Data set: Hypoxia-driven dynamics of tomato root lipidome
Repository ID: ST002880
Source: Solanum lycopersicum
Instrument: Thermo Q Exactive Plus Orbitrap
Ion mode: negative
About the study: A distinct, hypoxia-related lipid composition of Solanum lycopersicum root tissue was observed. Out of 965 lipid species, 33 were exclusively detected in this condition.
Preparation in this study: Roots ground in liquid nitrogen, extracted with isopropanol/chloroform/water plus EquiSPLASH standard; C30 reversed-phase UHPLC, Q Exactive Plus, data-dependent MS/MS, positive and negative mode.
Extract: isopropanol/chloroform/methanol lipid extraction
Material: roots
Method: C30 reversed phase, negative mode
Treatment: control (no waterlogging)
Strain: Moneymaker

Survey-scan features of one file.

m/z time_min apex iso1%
198.8637 20.25 1.2e5 -
112.9895 20.25 1.1e5 -
280.8983 20.25 9.3e4 -
294.9503 20.25 9.0e4 -
332.8266 20.25 8.6e4 -
158.8920 20.25 7.8e4 -
118.9228 20.28 4.8e5 -
336.8557 20.28 3.5e5 -
330.8570 20.28 2.1e5 -
112.9448 20.28 1.8e5 -
158.9816 20.28 1.2e5 -
826.5875 20.34 3.0e5 52
780.5976 20.36 2.4e5 50
228.9054 20.36 1.7e5 -
288.8650 20.36 7.5e4 -
216.8791 20.39 4.8e5 -
162.8924 20.39 3.0e5 -
712.6100 20.39 2.4e5 45
184.8890 20.39 2.4e5 -
597.1888 20.39 2.3e5 39
338.8577 20.39 1.7e5 -
210.9159 20.39 1.6e5 -
156.8938 20.39 1.5e5 -
127.0388 20.39 1.1e5 -
290.8658 20.39 1.0e5 -
655.4885 20.39 7.6e4 50
219.8782 20.42 5.8e5 -
220.8770 20.42 5.6e5 -
190.8876 20.42 3.3e5 -
218.8774 20.42 3.3e5 -
213.9102 20.42 3.0e5 -
224.8799 20.42 3.0e5 -
334.8547 20.42 2.9e5 -
188.8870 20.42 2.2e5 -
134.9206 20.42 2.1e5 -
157.8999 20.42 2.1e5 -
187.8880 20.42 2.0e5 -
335.8561 20.42 2.0e5 -
160.8916 20.42 1.8e5 -
192.8896 20.42 1.4e5 -
116.9237 20.42 1.4e5 -
161.8930 20.42 1.2e5 -
209.8493 20.42 1.2e5 -
164.8945 20.42 1.0e5 -
214.9088 20.42 9.7e4 -
641.4729 20.42 8.5e4 -
136.8904 20.44 6.5e5 -
325.0589 20.44 4.7e5 18
259.9007 20.44 4.2e5 -
221.8783 20.44 3.1e5 -
135.8936 20.44 2.2e5 -
118.9351 20.44 2.2e5 -
415.2240 20.44 2.1e5 -
256.9063 20.44 2.1e5 -
159.8929 20.44 1.6e5 -
332.8550 20.44 1.4e5 -
132.8990 20.44 1.3e5 -
206.8502 20.44 1.2e5 -
260.8990 20.44 1.1e5 -
713.5574 20.44 8.2e4 -
100.9245 20.47 4.9e5 -
842.6699 20.47 2.6e5 42
956.6658 20.47 2.6e5 50
636.5921 20.47 2.0e5 39
960.7070 20.47 1.3e5 51
150.8885 20.47 1.3e5 -
189.8882 20.47 1.2e5 -
208.8482 20.47 1.1e5 -
794.5825 20.47 9.8e4 69
210.8482 20.47 9.7e4 -
583.1363 20.47 9.7e4 47
196.8783 20.47 7.9e4 -
137.8906 20.47 7.8e4 -
772.4953 20.47 7.8e4 -
114.9327 20.50 7.1e5 -
117.9177 20.50 6.1e5 -
160.9173 20.50 4.0e5 -
118.9255 20.50 3.8e5 -
130.9277 20.50 3.7e5 -
131.9144 20.50 3.0e5 11
782.5247 20.50 2.5e5 52
186.8872 20.50 1.1e5 -
112.9977 20.50 1.1e5 -
882.6234 20.50 7.8e4 -
142.9278 20.52 6.0e5 -
134.9206 20.52 2.1e5 -
102.9305 20.52 1.7e5 -
116.9306 20.52 8.6e4 -
577.4990 20.58 2.8e5 46
158.9675 20.58 1.4e5 -
407.1687 20.58 1.2e5 30
869.6102 20.58 9.3e4 -
160.9728 20.60 6.9e5 4
101.9323 20.60 6.8e5 -
700.6103 20.60 4.7e5 37
814.5874 20.60 4.4e5 63
768.5974 20.60 3.5e5 48
117.9237 20.60 2.2e5 -
115.8785 20.60 1.3e5 -
144.9586 20.60 9.6e4 -
925.5385 20.60 9.2e4 -
926.5423 20.60 9.0e4 -
116.8858 20.60 8.8e4 -
341.2399 20.60 7.5e4 -
100.9245 20.63 5.1e5 -
737.5941 20.63 3.3e5 37
783.5995 20.63 2.1e5 40
101.9227 20.63 1.5e5 -
158.9814 20.63 1.3e5 -
879.6351 20.66 2.3e5 76
160.9900 20.66 1.2e5 -
158.9799 20.66 9.6e4 -
239.0594 20.66 7.8e4 -
159.0401 20.68 1.1e5 -
898.6549 20.71 1.4e5 58
870.6230 20.74 3.3e5 48
763.6092 20.74 9.9e4 -
826.5875 20.77 5.1e5 63
780.5974 20.77 4.3e5 48
853.6201 20.77 1.0e5 49
115.8790 20.77 9.6e4 -
712.6102 20.79 4.4e5 56
112.9802 20.79 2.0e5 -
113.0242 20.79 9.2e4 -
799.5400 20.82 3.6e5 65
856.6070 20.82 1.3e5 40
753.5501 20.84 6.1e5 51
112.9460 20.84 1.5e5 -
680.5839 20.87 1.0e5 56
810.6013 20.93 8.8e4 -
146.9223 20.95 2.5e5 -
248.9603 20.95 1.8e5 -
551.1988 20.98 1.6e5 24
257.9083 20.98 7.7e4 -
597.1888 21.01 2.0e5 42
840.6127 21.01 1.0e5 -
176.9124 21.06 2.1e5 -
112.9875 21.06 2.0e5 -
112.9448 21.06 1.8e5 -
555.4353 21.06 1.2e5 42
527.4471 21.09 2.4e5 34
883.6242 21.09 1.9e5 62
303.8986 21.09 1.7e5 -
867.6363 21.09 1.3e5 73
929.6308 21.09 1.2e5 47
669.5034 21.09 7.6e4 -
872.6835 21.11 4.0e5 63
335.8562 21.11 1.2e5 -
986.6612 21.11 1.1e5 61
113.0230 21.14 3.1e5 -
158.9813 21.14 1.3e5 -
256.9063 21.14 1.2e5 -
159.0387 21.14 1.1e5 -
201.8584 21.14 1.1e5 -
115.9593 21.14 1.0e5 -
158.8922 21.14 9.5e4 -
334.8548 21.17 1.5e5 -
798.6019 21.17 1.1e5 55
116.9237 21.17 9.0e4 -
583.1366 21.17 8.1e4 -
101.9323 21.19 5.7e5 6
112.9803 21.19 2.2e5 -
144.9164 21.19 7.5e4 -
902.6941 21.22 5.7e5 54
200.8583 21.22 4.9e5 -
160.9174 21.22 3.3e5 -
637.5894 21.22 1.8e5 41
333.8559 21.22 1.3e5 -
115.9149 21.22 1.2e5 -
437.2058 21.22 1.2e5 33
209.8493 21.22 7.4e4 -
133.9224 21.25 6.3e5 -
696.6152 21.25 5.4e5 44
764.6025 21.25 3.3e5 43
102.9305 21.25 1.6e5 -
186.8873 21.25 8.8e4 -
130.9277 21.27 3.1e5 -
136.8904 21.27 3.0e5 -
158.9678 21.27 1.2e5 -
336.8557 21.30 2.1e5 13
824.6185 21.30 9.9e4 58
159.0408 21.30 9.3e4 -
115.9607 21.30 9.1e4 -
274.8960 21.30 8.2e4 -
134.8937 21.33 7.6e5 -
157.9000 21.33 1.6e5 -
112.9977 21.33 1.0e5 -
172.0970 21.33 1.0e5 -
115.9154 21.33 1.0e5 -
199.8504 21.35 1.5e5 -
330.8571 21.35 1.1e5 -
160.9345 21.35 7.4e4 -
259.9007 21.38 2.2e5 -
212.8490 21.38 1.1e5 -
332.8552 21.38 7.6e4 -
974.7225 21.41 2.0e5 58
112.9453 21.41 1.6e5 -
158.9099 21.41 1.1e5 -
158.9691 21.41 1.1e5 -
115.8786 21.41 1.0e5 -
